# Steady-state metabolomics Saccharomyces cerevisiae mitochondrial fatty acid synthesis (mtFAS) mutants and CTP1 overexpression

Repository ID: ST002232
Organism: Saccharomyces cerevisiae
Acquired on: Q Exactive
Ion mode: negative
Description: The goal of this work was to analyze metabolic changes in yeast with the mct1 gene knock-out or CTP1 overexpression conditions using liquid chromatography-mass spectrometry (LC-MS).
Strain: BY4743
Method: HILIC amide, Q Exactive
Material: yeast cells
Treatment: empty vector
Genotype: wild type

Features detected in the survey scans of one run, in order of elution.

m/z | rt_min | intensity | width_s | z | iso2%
90.010 | 1.58 | 2.8e7 | 1 | - | -
186.079 | 1.58 | 2.3e7 | 1 | 1 | -
198.079 | 1.58 | 2.0e7 | 1 | 1 | -
213.089 | 1.58 | 1.8e7 | 1 | - | -
225.089 | 1.58 | 1.8e7 | 1 | 1 | -
146.036 | 1.58 | 1.8e7 | 1 | - | -
155.037 | 1.58 | 1.7e7 | 1 | - | -
184.063 | 1.58 | 1.5e7 | 1 | - | -
237.089 | 1.58 | 1.4e7 | 1 | 1 | -
210.079 | 1.58 | 1.4e7 | 1 | - | -
196.063 | 1.58 | 1.4e7 | 1 | - | -
183.068 | 1.58 | 1.2e7 | 1 | - | -
169.052 | 1.58 | 1.2e7 | 1 | - | -
182.047 | 1.58 | 1.2e7 | 1 | - | -
187.063 | 1.58 | 1.1e7 | 1 | 1 | -
158.047 | 1.58 | 1.1e7 | 1 | - | -
143.037 | 1.58 | 1.1e7 | 1 | - | -
211.074 | 1.58 | 1.0e7 | 1 | - | -
161.047 | 1.58 | 9.8e6 | 1 | - | -
170.047 | 1.58 | 8.7e6 | 1 | - | -
159.031 | 1.58 | 8.6e6 | 1 | - | -
214.073 | 1.58 | 8.5e6 | 1 | - | -
252.100 | 1.58 | 8.3e6 | 1 | - | -
147.031 | 1.58 | 8.2e6 | 1 | - | -
202.074 | 1.58 | 7.8e6 | 1 | - | -
141.021 | 1.58 | 7.7e6 | 1 | - | -
223.074 | 1.58 | 7.1e6 | 1 | - | -
174.079 | 1.58 | 6.6e6 | 1 | - | -
188.058 | 1.58 | 6.6e6 | 1 | - | -
181.052 | 1.58 | 6.1e6 | 1 | - | -
199.074 | 1.58 | 6.1e6 | 1 | - | -
190.074 | 1.58 | 5.9e6 | 1 | - | -
227.105 | 1.58 | 5.4e6 | 1 | - | -
201.078 | 1.58 | 5.3e6 | 1 | - | -
158.036 | 1.58 | 5.2e6 | 1 | - | -
195.068 | 1.58 | 5.2e6 | 1 | - | -
264.100 | 1.58 | 5.1e6 | 1 | - | -
228.089 | 1.58 | 5.1e6 | 1 | - | -
238.085 | 1.58 | 5.0e6 | 1 | - | -
185.047 | 1.58 | 4.9e6 | 1 | - | -
243.100 | 1.58 | 4.8e6 | 1 | - | -
187.074 | 1.58 | 4.7e6 | 1 | - | -
199.063 | 1.58 | 4.6e6 | 1 | - | -
224.094 | 1.58 | 4.6e6 | 1 | - | -
229.084 | 1.58 | 4.6e6 | 1 | - | -
146.047 | 1.58 | 4.5e6 | 1 | - | -
108.021 | 1.58 | 4.4e6 | 1 | - | -
89.015 | 1.58 | 1.5e7 | 1 | - | -
120.021 | 1.58 | 8.5e6 | 1 | - | -
117.021 | 1.58 | 6.1e6 | 1 | - | -
104.026 | 1.58 | 4.6e6 | 1 | - | -
455.317 | 1.59 | 1.1e7 | 2 | 1 | 6
126.905 | 1.59 | 8.0e6 | 4 | - | -
122.036 | 1.61 | 1.2e7 | 2 | - | -
82.030 | 1.61 | 6.1e6 | 2 | - | -
182.047 | 1.62 | 1.0e7 | 2 | - | -
141.021 | 1.62 | 6.5e6 | 2 | - | -
116.026 | 1.63 | 2.3e7 | 3 | - | -
92.026 | 1.63 | 2.0e7 | 1 | - | -
122.036 | 1.63 | 1.9e7 | 1 | 1 | -
146.036 | 1.63 | 1.9e7 | 3 | - | -
155.037 | 1.63 | 1.6e7 | 2 | - | -
89.015 | 1.63 | 1.5e7 | 3 | - | -
196.063 | 1.63 | 1.2e7 | 3 | - | -
143.036 | 1.63 | 9.9e6 | 2 | - | -
147.031 | 1.63 | 9.4e6 | 3 | - | -
158.047 | 1.63 | 8.8e6 | 3 | - | -
170.047 | 1.63 | 7.5e6 | 2 | - | -
159.031 | 1.63 | 7.4e6 | 3 | - | -
117.021 | 1.63 | 6.6e6 | 3 | - | -
158.036 | 1.63 | 6.0e6 | 3 | - | -
104.026 | 1.63 | 5.9e6 | 1 | - | -
130.046 | 1.63 | 5.7e6 | 1 | - | -
160.063 | 1.63 | 4.6e6 | 3 | - | -
132.021 | 1.63 | 4.3e6 | 3 | - | -
134.895 | 1.65 | 5.8e6 | 1 | - | -
134.895 | 1.68 | 1.2e7 | 1 | - | -
195.139 | 1.68 | 1.1e7 | 2 | 1 | -
239.129 | 1.68 | 7.2e6 | 2 | 1 | -
90.010 | 1.70 | 2.6e7 | 1 | 1 | -
116.026 | 1.70 | 1.8e7 | 1 | 1 | -
92.026 | 1.70 | 1.5e7 | 1 | 1 | -
148.052 | 1.70 | 1.5e7 | 6 | - | -
89.015 | 1.70 | 1.2e7 | 1 | - | -
93.010 | 1.70 | 9.3e6 | 1 | - | -
120.021 | 1.70 | 8.6e6 | 1 | - | -
82.030 | 1.70 | 7.1e6 | 1 | - | -
115.030 | 1.70 | 5.9e6 | 4 | - | -
117.021 | 1.70 | 5.5e6 | 1 | - | -
108.021 | 1.70 | 5.4e6 | 1 | - | -
141.021 | 1.70 | 4.7e6 | 1 | - | -
216.089 | 1.71 | 5.4e6 | 4 | - | -
915.600 | 1.72 | 5.9e6 | 3 | 1 | 21
379.216 | 1.72 | 5.3e6 | 2 | 1 | -
697.290 | 1.72 | 5.5e6 | 3 | 1 | -
679.319 | 1.72 | 4.5e6 | 3 | 1 | -
106.045 | 1.73 | 7.3e6 | 2 | - | -
82.030 | 1.73 | 6.8e6 | 2 | - | -
81.046 | 1.73 | 5.2e6 | 7 | - | -
431.139 | 1.73 | 1.9e7 | 2 | 1 | -
678.297 | 1.73 | 1.9e7 | 2 | 1 | 5
447.134 | 1.73 | 1.5e7 | 1 | - | -
681.296 | 1.73 | 9.9e6 | 2 | 1 | -
172.063 | 1.75 | 1.8e7 | 3 | - | -
225.089 | 1.75 | 1.2e7 | 1 | 1 | -
184.063 | 1.75 | 9.5e6 | 3 | - | -
210.079 | 1.75 | 9.2e6 | 3 | 1 | -
237.089 | 1.75 | 9.0e6 | 1 | - | -
211.074 | 1.75 | 7.1e6 | 1 | - | -
170.047 | 1.75 | 5.5e6 | 1 | - | -
214.073 | 1.75 | 5.3e6 | 4 | - | -
141.021 | 1.75 | 4.9e6 | 1 | - | -
188.058 | 1.75 | 4.6e6 | 2 | - | -
657.428 | 1.76 | 5.1e6 | 1 | - | -
225.025 | 1.76 | 2.8e7 | 1 | - | -
124.992 | 1.76 | 1.7e7 | 2 | - | -
300.025 | 1.76 | 1.5e7 | 1 | - | -
240.058 | 1.76 | 1.4e7 | 1 | - | -
241.056 | 1.76 | 1.1e7 | 1 | - | -
443.247 | 1.76 | 9.6e6 | 1 | 1 | -
301.023 | 1.76 | 9.1e6 | 1 | - | -
401.076 | 1.76 | 7.2e6 | 1 | - | -
227.005 | 1.76 | 6.9e6 | 1 | - | -
327.057 | 1.76 | 6.3e6 | 1 | - | -
581.049 | 1.76 | 6.2e6 | 1 | - | -
291.160 | 1.76 | 5.8e6 | 1 | - | -
224.166 | 1.76 | 5.1e6 | 1 | - | -
315.075 | 1.76 | 4.9e6 | 1 | - | -
107.045 | 1.77 | 2.9e7 | 2 | - | -
90.010 | 1.77 | 2.1e7 | 2 | - | -
116.026 | 1.77 | 1.7e7 | 2 | 1 | -
122.036 | 1.77 | 1.4e7 | 2 | - | -
120.021 | 1.77 | 9.9e6 | 2 | - | -
155.037 | 1.77 | 9.7e6 | 1 | - | -
147.031 | 1.77 | 8.8e6 | 2 | - | -
173.047 | 1.77 | 8.3e6 | 3 | - | -
119.025 | 1.77 | 7.7e6 | 2 | - | -
117.021 | 1.77 | 6.3e6 | 2 | - | -
144.044 | 1.77 | 4.8e6 | 1 | - | -
124.015 | 1.77 | 4.4e6 | 2 | - | -
104.026 | 1.77 | 4.3e6 | 2 | - | -
121.052 | 1.78 | 3.0e7 | 2 | - | -
146.036 | 1.78 | 1.3e7 | 2 | 1 | -
143.036 | 1.78 | 7.8e6 | 2 | - | -
161.047 | 1.78 | 7.0e6 | 8 | - | -
169.052 | 1.78 | 7.0e6 | 2 | - | -
159.031 | 1.78 | 6.9e6 | 2 | - | -
182.047 | 1.78 | 6.7e6 | 2 | - | -
158.047 | 1.78 | 6.6e6 | 2 | - | -
108.021 | 1.78 | 5.1e6 | 2 | - | -
149.010 | 1.79 | 2.8e7 | 3 | - | -
221.155 | 1.79 | 1.5e7 | 3 | - | -
449.060 | 1.79 | 8.8e6 | 5 | - | -
164.084 | 1.79 | 8.5e6 | 2 | - | -
327.057 | 1.79 | 7.1e6 | 3 | - | -
226.007 | 1.79 | 6.8e6 | 4 | - | -
508.031 | 1.79 | 6.0e6 | 5 | - | -
220.147 | 1.79 | 5.2e6 | 4 | - | -
74.991 | 1.81 | 2.4e7 | 4 | - | -
357.014 | 1.81 | 7.4e6 | 4 | - | -
82.030 | 1.81 | 6.0e6 | 3 | - | -
93.019 | 1.81 | 6.0e6 | 4 | - | -
299.044 | 1.81 | 1.3e7 | 3 | 1 | -
248.080 | 1.81 | 7.0e6 | 4 | 2 | -
298.046 | 1.82 | 1.9e7 | 3 | - | -
279.233 | 1.82 | 1.2e7 | 3 | 1 | -
313.217 | 1.82 | 8.9e6 | 3 | 1 | -
92.022 | 1.82 | 7.4e6 | 4 | - | -
331.228 | 1.82 | 5.2e6 | 3 | 1 | -
227.005 | 1.82 | 5.0e6 | 5 | - | -
314.077 | 1.82 | 1.2e7 | 3 | - | -
301.166 | 1.82 | 9.3e6 | 4 | 1 | -
507.030 | 1.83 | 1.4e7 | 5 | - | -
533.080 | 1.83 | 1.1e7 | 2 | - | -
315.075 | 1.83 | 9.0e6 | 3 | - | -
615.354 | 1.83 | 7.2e6 | 4 | - | -
627.153 | 1.83 | 6.5e6 | 1 | - | -
283.191 | 1.83 | 6.5e6 | 2 | - | -
211.134 | 1.83 | 5.2e6 | 5 | - | -
535.273 | 1.83 | 4.7e6 | 1 | - | -
630.485 | 1.83 | 5.4e6 | 3 | - | -
83.025 | 1.83 | 3.0e7 | 3 | - | -
134.895 | 1.84 | 2.2e7 | 1 | - | -
110.976 | 1.84 | 1.6e7 | 2 | - | -
126.905 | 1.84 | 1.2e7 | 1 | - | -
136.892 | 1.84 | 7.4e6 | 3 | - | -
171.103 | 1.84 | 4.7e6 | 4 | - | -
359.047 | 1.84 | 1.1e7 | 4 | - | -
257.240 | 1.84 | 1.1e7 | 5 | - | -
341.269 | 1.84 | 6.0e6 | 3 | - | -
82.954 | 1.84 | 4.7e6 | 2 | - | -
225.032 | 1.85 | 1.1e7 | 4 | - | -
226.024 | 1.85 | 7.9e6 | 4 | - | -
628.469 | 1.85 | 6.6e6 | 3 | 1 | -
671.443 | 1.85 | 4.6e6 | 4 | - | -
267.196 | 1.85 | 6.7e6 | 4 | - | -
150.067 | 1.85 | 6.3e6 | 1 | - | -
318.255 | 1.85 | 5.2e6 | 1 | - | -
513.122 | 1.86 | 1.5e7 | 1 | 1 | -
613.338 | 1.86 | 1.1e7 | 2 | 1 | -
